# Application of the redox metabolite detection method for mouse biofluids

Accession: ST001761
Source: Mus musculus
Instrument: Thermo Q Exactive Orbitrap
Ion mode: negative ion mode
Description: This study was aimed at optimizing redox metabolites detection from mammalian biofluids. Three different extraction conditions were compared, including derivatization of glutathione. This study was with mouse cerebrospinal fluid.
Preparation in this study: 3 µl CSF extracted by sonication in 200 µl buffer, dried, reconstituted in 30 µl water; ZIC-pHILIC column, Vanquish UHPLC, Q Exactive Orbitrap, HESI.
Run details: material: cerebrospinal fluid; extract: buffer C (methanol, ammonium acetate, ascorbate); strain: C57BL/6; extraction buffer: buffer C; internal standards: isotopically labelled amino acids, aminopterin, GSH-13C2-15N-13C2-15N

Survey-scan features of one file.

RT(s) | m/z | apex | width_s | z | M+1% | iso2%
109 | 313.078 | 4.6e4 | 15 | - | - | -
109 | 167.038 | 2.9e4 | 26 | - | - | -
109 | 180.989 | 2.3e4 | 24 | - | - | -
110 | 435.958 | 4.2e4 | 8 | - | - | -
110 | 93.019 | 3.3e4 | 15 | - | - | -
110 | 310.877 | 2.7e4 | 3 | - | - | -
110 | 144.975 | 2.4e4 | 74 | - | - | -
112 | 95.980 | 1.6e5 | 115 | - | - | -
112 | 166.957 | 2.2e4 | 27 | - | - | -
113 | 135.030 | 2.5e5 | 57 | - | - | -
113 | 117.019 | 1.3e5 | 181 | - | - | -
113 | 394.965 | 6.8e4 | 3 | - | - | -
113 | 280.952 | 6.4e4 | 6 | - | - | -
113 | 178.095 | 2.6e4 | 14 | - | - | -
113 | 251.096 | 2.4e4 | 9 | - | - | -
113 | 213.015 | 2.3e4 | 36 | - | - | -
114 | 437.241 | 6.4e4 | 11 | 1 | 24 | -
115 | 89.024 | 2.3e5 | 48 | - | - | -
115 | 147.030 | 9.4e4 | 155 | - | - | -
115 | 156.943 | 2.7e4 | 65 | - | - | -
116 | 236.096 | 2.8e4 | 15 | - | - | -
116 | 283.256 | 2.5e4 | 29 | - | - | -
118 | 125.097 | 2.4e4 | 126 | - | - | -
119 | 267.160 | 2.4e4 | 15 | - | - | -
121 | 96.977 | 1.0e5 | 12 | - | - | -
121 | 269.139 | 3.0e4 | 6 | - | - | -
122 | 105.936 | 3.2e4 | 132 | - | - | -
122 | 240.059 | 2.7e4 | 14 | - | - | -
122 | 143.035 | 2.2e4 | 6 | - | - | -
124 | 313.130 | 2.5e4 | 9 | - | - | -
125 | 230.997 | 3.5e4 | 8 | - | - | -
125 | 173.082 | 2.9e4 | 35 | - | - | -
127 | 175.088 | 3.3e4 | 11 | - | - | -
127 | 226.181 | 3.0e4 | 21 | - | - | -
127 | 201.113 | 2.8e4 | 34 | - | - | -
127 | 191.108 | 2.5e4 | 27 | - | - | -
127 | 213.150 | 2.4e4 | 21 | - | - | -
127 | 112.040 | 2.2e4 | 19 | - | - | -
128 | 96.977 | 9.6e4 | 9 | - | - | -
128 | 166.040 | 5.6e4 | 21 | - | - | -
